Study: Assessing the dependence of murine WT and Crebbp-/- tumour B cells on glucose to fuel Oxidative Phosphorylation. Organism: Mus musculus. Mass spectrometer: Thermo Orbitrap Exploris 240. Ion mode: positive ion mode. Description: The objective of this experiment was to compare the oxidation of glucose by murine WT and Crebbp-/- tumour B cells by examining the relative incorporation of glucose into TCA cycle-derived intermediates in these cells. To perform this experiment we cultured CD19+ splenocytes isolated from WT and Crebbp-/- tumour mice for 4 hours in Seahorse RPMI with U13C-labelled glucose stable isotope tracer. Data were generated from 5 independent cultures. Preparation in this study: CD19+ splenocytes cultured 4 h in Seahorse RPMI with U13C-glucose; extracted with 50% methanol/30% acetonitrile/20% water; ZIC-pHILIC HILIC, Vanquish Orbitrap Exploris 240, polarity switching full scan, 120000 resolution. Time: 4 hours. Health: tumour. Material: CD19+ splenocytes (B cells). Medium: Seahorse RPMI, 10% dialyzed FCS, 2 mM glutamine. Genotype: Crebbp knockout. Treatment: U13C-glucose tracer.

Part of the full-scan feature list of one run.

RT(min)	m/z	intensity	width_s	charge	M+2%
7.45	270.148	6.5e4	14	-	-
7.45	226.159	6.3e4	13	-	-
7.45	199.133	6.0e4	74	-	-
7.45	401.214	5.6e4	19	-	-
7.45	539.013	5.5e4	10	-	-
7.45	808.145	5.5e4	5	-	-
7.45	229.118	5.5e4	19	-	-
7.47	773.078	7.8e5	12	1	25
7.47	507.110	4.8e5	9	1	20
7.47	144.982	2.4e5	28	-	-
7.47	404.077	7.3e4	10	-	-
7.47	649.063	7.3e4	7	-	-
7.48	212.089	8.0e5	33	-	-
7.48	261.120	7.6e5	9	-	-
7.48	523.048	5.7e5	13	1	24
7.48	468.109	3.5e5	7	-	-
7.48	413.998	2.2e5	16	-	-
7.48	718.139	1.2e5	5	-	-
7.48	779.121	9.7e4	10	-	-
7.48	590.114	7.8e4	4	-	-
7.48	715.128	7.5e4	5	-	-
7.48	332.517	6.7e4	10	-	-
7.48	304.153	5.7e4	8	-	-
7.48	336.088	5.6e4	8	-	-
7.50	161.107	9.1e5	39	-	-
7.50	398.033	5.6e5	15	-	-
7.50	859.151	3.1e5	7	-	-
7.50	734.137	2.0e5	7	1	-
7.50	465.099	1.5e5	7	-	-
7.50	438.061	1.5e5	7	-	-
7.50	593.124	1.2e5	8	-	-
7.50	96.064	1.1e5	108	-	-
7.50	204.995	1.1e5	22	-	-
7.50	469.198	1.0e5	12	-	-
7.50	861.147	1.0e5	7	-	-
7.50	628.592	9.4e4	7	2	-
7.50	336.181	8.8e4	100	-	-
7.50	529.092	8.7e4	11	-	-
7.50	795.060	6.8e4	9	-	-
7.50	112.076	6.2e4	54	-	-
7.50	169.097	5.8e4	79	-	-
7.51	212.090	9.8e5	8	-	-
7.51	148.004	4.2e5	22	-	-
7.51	218.080	2.6e5	8	-	-
7.51	481.098	1.3e5	5	-	-
7.51	215.103	1.1e5	51	-	-
7.51	362.084	7.2e4	8	-	-
7.51	545.030	6.6e4	6	-	-
7.51	216.095	5.4e4	15	-	-
7.53	186.124	5.1e5	99	-	-
7.53	230.096	2.4e5	7	-	-
7.53	609.121	2.0e5	7	-	-
7.53	420.015	1.4e5	8	-	-
7.53	114.066	1.1e5	10	-	-
7.53	524.134	9.8e4	7	-	-
7.53	273.019	8.4e4	18	-	-
7.53	546.614	8.0e4	7	-	-
7.53	206.102	7.7e4	47	-	-
7.53	472.266	7.1e4	8	-	-
7.53	125.071	7.0e4	8	-	-
7.53	492.089	6.5e4	6	-	-
7.53	185.117	6.4e4	12	-	-
7.53	181.122	5.4e4	31	-	-
7.55	475.276	1.2e5	8	-	-
7.55	215.070	1.2e5	8	-	-
7.55	554.183	1.0e5	7	-	-
7.55	280.092	8.6e4	10	-	-
7.55	226.993	7.9e4	19	-	-
7.55	263.146	6.6e4	11	-	-
7.55	421.599	6.1e4	7	-	-
7.55	180.102	5.4e4	29	-	-
7.56	484.107	6.3e5	9	1	12
7.56	500.072	1.4e5	8	-	-
7.56	295.001	1.0e5	7	-	-
7.56	375.057	8.7e4	11	-	-
7.56	673.213	6.7e4	14	-	-
7.58	133.074	8.6e5	8	-	-
7.58	132.079	8.4e5	4	-	-
7.58	132.082	1.1e5	7	-	-
7.58	527.143	8.5e4	6	-	-
7.58	695.195	7.9e4	9	-	-
7.58	464.636	7.2e4	6	-	-
7.58	216.066	6.7e4	27	-	-
7.58	209.154	5.4e4	9	-	-
7.58	197.154	5.3e4	41	-	-
7.59	359.092	2.1e5	11	-	-
7.59	855.841	7.9e4	13	-	-
7.59	586.145	6.4e4	11	-	-
7.59	383.205	6.2e4	11	-	-
7.59	283.227	5.3e4	17	-	-
7.61	570.180	4.8e5	12	1	12
7.61	506.089	1.1e5	10	-	-
7.61	255.232	6.5e4	24	-	-
7.61	198.112	5.9e4	31	-	-
7.61	300.645	5.3e4	24	-	-
7.62	170.058	4.1e5	10	-	-
7.62	147.076	4.1e5	3	-	-
7.62	169.986	2.4e5	12	-	-
7.62	381.074	1.7e5	11	-	-
7.62	203.961	6.3e4	7	-	-
7.62	518.663	5.7e4	9	-	-
7.62	405.191	5.5e4	17	-	-
7.62	492.237	5.3e4	7	-	-
7.64	129.066	3.1e5	9	-	-
7.64	405.200	2.5e5	12	1	-
7.64	291.069	1.6e5	12	-	-
7.64	381.146	1.2e5	8	-	-
7.64	413.119	8.4e4	6	-	-
7.64	616.287	8.2e4	14	-	-
7.64	502.728	7.2e4	9	-	-
7.64	416.084	6.3e4	8	-	-
7.64	256.059	5.7e4	11	-	-
7.66	193.095	9.3e4	11	-	-
7.66	592.162	9.2e4	11	-	-
7.66	511.733	7.5e4	9	-	-
7.66	336.613	7.3e4	13	-	-
7.67	367.165	3.1e5	28	-	-
7.67	110.071	2.4e5	17	-	-
7.67	290.035	9.5e4	8	-	-
7.67	406.189	8.8e4	10	-	-
7.67	507.672	7.3e4	12	2	-
7.67	427.154	7.3e4	12	-	-
7.69	250.051	9.0e5	28	-	-
7.69	110.027	5.4e5	8	-	-
7.69	169.058	3.7e5	3	-	-
7.69	106.086	2.0e5	12	-	-
7.69	315.301	8.2e4	20	-	-
7.69	199.169	6.4e4	87	-	-
7.69	212.033	5.9e4	6	-	-
7.70	103.087	3.5e5	4	-	-
7.70	98.071	2.6e5	4	-	-
7.70	321.115	1.2e5	6	-	-
7.70	505.222	7.0e4	42	-	-
7.70	208.133	6.4e4	113	-	-
7.72	461.139	2.8e5	13	-	-
7.72	218.133	1.8e5	8	1	-
7.72	405.209	1.6e5	9	-	-
7.72	445.667	9.8e4	8	-	-
7.72	92.071	9.0e4	20	-	-
7.72	550.709	9.0e4	10	2	-
7.73	656.253	5.9e5	13	1	20
7.73	157.080	2.1e5	19	-	-
7.73	87.044	1.7e5	10	-	-
7.73	396.111	1.1e5	10	-	-
7.73	241.180	7.5e4	7	-	-
7.73	855.741	6.6e4	11	-	-
7.73	225.016	6.3e4	6	-	-
7.73	86.097	6.3e4	17	-	-
7.73	340.619	5.6e4	6	-	-
7.73	236.081	5.5e4	16	-	-
7.75	402.128	3.3e5	9	-	-
7.75	339.621	2.9e5	14	-	-
7.75	855.941	1.3e5	17	-	-
7.75	416.028	8.5e4	17	-	-
7.75	613.216	8.1e4	7	-	-
7.75	423.647	7.4e4	14	-	-
7.75	405.173	6.9e4	26	-	-
7.76	101.071	1.1e6	4	-	-
7.76	226.050	2.3e5	10	-	-
7.76	192.138	2.2e5	86	-	-
7.76	147.051	1.4e5	4	-	-
7.76	591.234	1.4e5	11	-	-
7.76	505.161	1.2e5	8	-	-
7.76	189.123	1.2e5	10	-	-
7.76	521.126	9.8e4	7	-	-
7.76	252.049	9.7e4	22	-	-
7.76	353.075	9.7e4	7	-	-
7.76	136.087	7.3e4	6	-	-
7.76	315.115	6.8e4	9	-	-
7.76	286.238	5.5e4	23	-	-
7.76	195.138	5.4e4	16	-	-
7.76	299.258	5.4e4	15	-	-
7.78	191.040	5.5e5	11	-	-
7.78	147.071	3.3e5	8	-	-
7.78	388.129	1.3e5	10	-	-
7.78	420.638	1.1e5	11	-	-
7.78	564.162	7.9e4	12	-	-
7.78	436.142	6.2e4	9	-	-
7.78	316.055	6.0e4	6	-	-
7.80	147.072	1.1e6	6	-	-
7.80	331.093	2.9e5	9	-	-
7.80	130.047	2.6e5	6	-	-
7.80	340.154	1.3e5	12	-	-
7.80	170.058	1.1e5	7	-	-
7.80	198.124	1.0e5	75	-	-
7.80	399.120	9.9e4	13	-	-
7.80	548.198	7.8e4	8	-	-
7.80	158.081	7.5e4	97	-	-
7.80	178.059	6.8e4	15	-	-
7.80	290.073	6.0e4	35	-	-
7.80	526.203	5.9e4	5	-	-
7.80	360.181	5.7e4	77	-	-
7.81	315.128	8.0e5	8	1	-
7.81	477.162	5.8e5	6	1	-
7.81	542.181	2.9e5	9	1	-
7.81	152.093	2.1e5	8	-	-
7.81	461.184	1.1e5	6	-	-
7.81	332.149	1.1e5	34	-	-
7.81	226.993	9.4e4	25	-	-
7.81	428.654	6.7e4	5	-	-
7.81	438.179	5.6e4	104	-	-
7.81	212.117	5.3e4	25	-	-
7.83	293.146	8.5e5	8	1	-
7.83	380.146	7.6e5	10	-	-
7.83	185.032	4.2e5	12	-	-
7.83	152.032	3.2e5	10	-	-
7.83	337.110	2.6e5	9	-	-
7.83	223.144	2.3e5	122	-	-
7.83	499.144	1.8e5	7	-	-
7.83	447.692	1.0e5	12	-	-
7.83	188.092	9.1e4	49	-	-
7.83	251.054	8.9e4	23	-	-
7.83	529.287	8.3e4	10	-	-
7.83	409.647	7.9e4	14	-	-
7.83	634.271	6.4e4	8	-	-
7.83	403.130	6.1e4	14	-	-
7.84	151.048	3.1e5	11	-	-
7.84	171.076	2.6e5	10	-	-
7.84	225.054	1.7e5	11	-	-
7.84	104.107	7.6e4	9	-	-
7.84	215.158	6.2e4	102	-	-
7.84	226.107	5.9e4	27	-	-
7.84	227.139	5.5e4	29	-	-
7.86	148.074	9.4e5	3	1	-
7.86	146.092	2.3e5	8	-	-
7.86	425.187	6.6e4	16	-	-
7.87	463.146	2.4e5	6	-	-
7.87	485.128	1.2e5	6	-	-
7.87	131.047	1.1e5	11	-	-
7.87	528.165	1.1e5	9	-	-
7.87	323.094	1.0e5	10	-	-
7.87	304.103	9.9e4	6	-	-
7.87	108.081	8.6e4	28	-	-
7.87	516.122	8.2e4	7	-	-
7.87	579.278	6.0e4	29	-	-
7.89	146.118	5.8e5	7	-	-
7.89	147.084	1.0e5	10	-	-
7.90	449.131	1.8e5	6	-	-
7.90	317.077	1.8e5	7	-	-
7.90	581.140	1.3e5	8	-	-
7.90	471.112	7.2e4	6	-	-
7.90	586.157	7.0e4	9	-	-
7.92	87.055	5.8e5	7	-	-
7.92	388.113	1.9e5	7	-	-
7.92	855.741	1.7e5	7	2	-
7.92	301.112	1.6e5	8	-	-
7.92	375.069	1.4e5	10	-	-
7.92	351.081	1.3e5	8	-	-
7.92	134.058	7.9e4	7	-	-
7.92	514.149	7.6e4	5	-	-
7.92	366.131	6.5e4	7	-	-
7.92	171.017	6.5e4	7	-	-
7.92	247.048	5.7e4	6	-	-
7.93	155.043	7.0e5	7	-	-
7.93	344.149	5.3e5	7	1	-
7.93	177.025	3.7e5	8	-	-
7.93	370.052	3.0e5	9	-	-
7.93	637.136	2.3e5	8	1	-
7.93	116.034	1.9e5	7	-	-
7.93	303.061	1.8e5	6	-	-
7.93	352.084	1.7e5	10	-	-
7.93	642.152	1.2e5	9	1	-
7.93	431.065	8.9e4	7	-	-
7.93	325.043	7.0e4	7	-	-
7.93	286.201	5.4e4	27	-	-
7.93	448.030	5.3e4	4	-	-
7.95	564.175	7.9e5	9	1	16
7.95	426.048	1.7e5	10	-	-
7.95	212.035	1.0e5	10	-	-
7.95	563.172	9.1e4	7	-	-
7.95	225.123	5.6e4	25	-	-
7.97	382.096	7.9e4	7	-	-
7.97	235.634	7.5e4	8	-	-
7.97	289.139	5.7e4	24	-	-
7.97	288.144	5.6e4	21	-	-
7.97	183.102	5.6e4	23	-	-
7.97	356.097	5.5e4	13	-	-
7.98	686.098	1.0e5	7	-	-
7.98	673.147	6.6e4	11	-	-
7.98	192.159	5.6e4	18	-	-
8.00	674.150	2.7e5	11	1	24
8.00	668.130	1.1e5	11	-	-
8.00	291.069	8.4e4	11	-	-
8.00	471.077	7.3e4	12	-	-
8.00	478.092	6.4e4	8	-	-
8.00	123.040	6.1e4	16	-	-
8.00	136.087	5.9e4	19	-	-
8.01	669.134	8.6e5	12	1	15
8.01	301.143	1.6e5	10	-	-
8.01	332.562	1.2e5	13	-	-
8.01	691.116	9.5e4	15	-	-
8.01	655.154	5.9e4	8	-	-
8.03	664.117	9.5e5	12	1	26
8.03	486.281	2.0e5	10	-	-
8.03	326.108	6.2e4	7	-	-
8.03	126.137	5.5e4	17	-	-
8.04	352.055	2.3e5	13	-	-
8.04	557.126	1.1e5	13	-	-
8.04	541.148	6.7e4	14	-	-
8.04	323.145	6.3e4	12	-	-
8.04	211.169	6.2e4	94	-	-
8.04	195.138	5.8e4	8	-	-
8.04	240.171	5.5e4	8	-	-
8.06	313.108	6.3e5	11	-	-
8.06	308.096	3.1e5	7	-	-
8.06	346.038	1.4e5	7	-	-
8.06	563.143	1.0e5	13	-	-
8.06	335.070	9.6e4	11	-	-
8.06	752.249	8.1e4	10	-	-
8.06	337.579	6.8e4	11	-	-
8.06	279.067	6.3e4	7	-	-
8.07	123.055	2.4e5	24	-	-
8.07	309.089	1.9e5	11	-	-
8.07	146.981	1.1e5	28	-	-
8.07	653.122	8.7e4	7	-	-
8.07	80.050	7.2e4	25	-	-
8.07	302.139	6.4e4	20	-	-
8.07	297.148	5.5e4	11	-	-
8.09	615.175	4.5e5	7	1	-
8.09	637.157	3.2e5	8	1	-
8.09	346.047	2.5e5	12	-	-
8.09	179.048	1.3e5	10	-	-
8.09	335.090	1.1e5	15	-	-
8.09	220.133	9.4e4	23	-	-
8.09	487.285	9.3e4	8	-	-
8.09	345.084	8.9e4	14	-	-
8.09	312.105	8.3e4	10	-	-
8.09	659.139	8.0e4	7	-	-
8.09	374.037	6.7e4	10	-	-
8.09	323.102	6.2e4	7	-	-
8.09	77.023	6.0e4	10	-	-
8.09	667.127	5.8e4	14	-	-
8.09	233.059	5.6e4	12	-	-
8.11	541.161	7.8e5	11	1	9
8.11	306.076	1.9e5	12	-	-
8.11	329.174	1.6e5	7	-	-
8.11	332.069	1.3e5	11	-	-
8.11	177.033	8.7e4	17	-	-
8.11	730.267	8.6e4	8	-	-
8.11	227.164	6.3e4	14	-	-
8.11	244.118	6.2e4	20	-	-
8.11	241.180	5.8e4	25	-	-
8.11	269.248	5.7e4	18	-	-
8.11	515.073	5.7e4	7	-	-
8.11	419.316	5.5e4	20	-	-
8.11	76.021	5.3e4	10	-	-
8.12	151.070	6.0e5	4	1	-
8.12	106.050	4.8e5	4	-	-
8.12	331.077	3.4e5	13	-	-
8.12	132.056	1.6e5	5	-	-
8.12	361.183	1.3e5	9	-	-
8.12	176.092	6.6e4	18	-	-
8.14	147.092	3.0e5	180	-	-
8.14	212.107	1.3e5	14	-	-
8.14	768.123	1.3e5	8	-	-
8.14	152.047	1.0e5	28	-	-
8.14	399.145	1.0e5	28	-	-
8.14	131.118	7.7e4	7	-	-
8.14	182.085	6.9e4	22	-	-
8.14	386.069	5.8e4	14	-	-
8.15	493.091	2.3e5	12	-	-
8.15	394.189	9.4e4	19	-	-
8.15	524.196	8.5e4	18	-	-
8.15	101.060	7.8e4	8	-	-
8.15	104.062	7.8e4	5	-	-
8.15	340.081	7.2e4	14	-	-
8.15	279.159	7.2e4	15	-	-
8.15	97.040	5.5e4	22	-	-
8.17	178.123	2.7e5	43	-	-
8.17	425.179	2.1e5	14	-	-
8.17	226.038	1.8e5	9	-	-
8.17	212.051	1.3e5	9	-	-
8.17	381.130	1.2e5	10	-	-
8.17	361.059	7.7e4	11	-	-
8.17	212.065	7.1e4	9	-	-
8.17	406.189	6.6e4	6	-	-
8.17	168.044	6.3e4	9	-	-
8.17	148.052	5.8e4	7	-	-
8.17	212.122	5.7e4	9	-	-
8.18	107.053	4.1e5	9	-	-
8.18	148.057	4.0e5	10	1	-
8.18	212.138	1.6e5	19	-	-
8.18	403.112	1.6e5	7	-	-
8.18	148.085	1.1e5	8	-	-
8.18	109.076	1.0e5	98	-	-
8.18	355.043	6.9e4	10	-	-
8.18	855.843	6.7e4	6	-	-
8.18	175.108	5.8e4	7	-	-
8.20	480.114	5.1e5	8	1	25
8.20	192.024	4.5e5	11	1	-
8.20	132.057	4.1e5	8	-	-
8.20	333.061	4.0e5	11	1	-
8.20	295.114	2.5e5	8	1	-
8.20	108.057	2.0e5	8	-	-
8.20	78.046	1.7e5	6	-	-
8.20	131.034	1.2e5	9	-	-
8.20	232.118	7.3e4	21	-	-
8.20	202.107	7.3e4	16	-	-
8.20	119.070	7.3e4	69	-	-
8.20	506.206	7.3e4	8	-	-
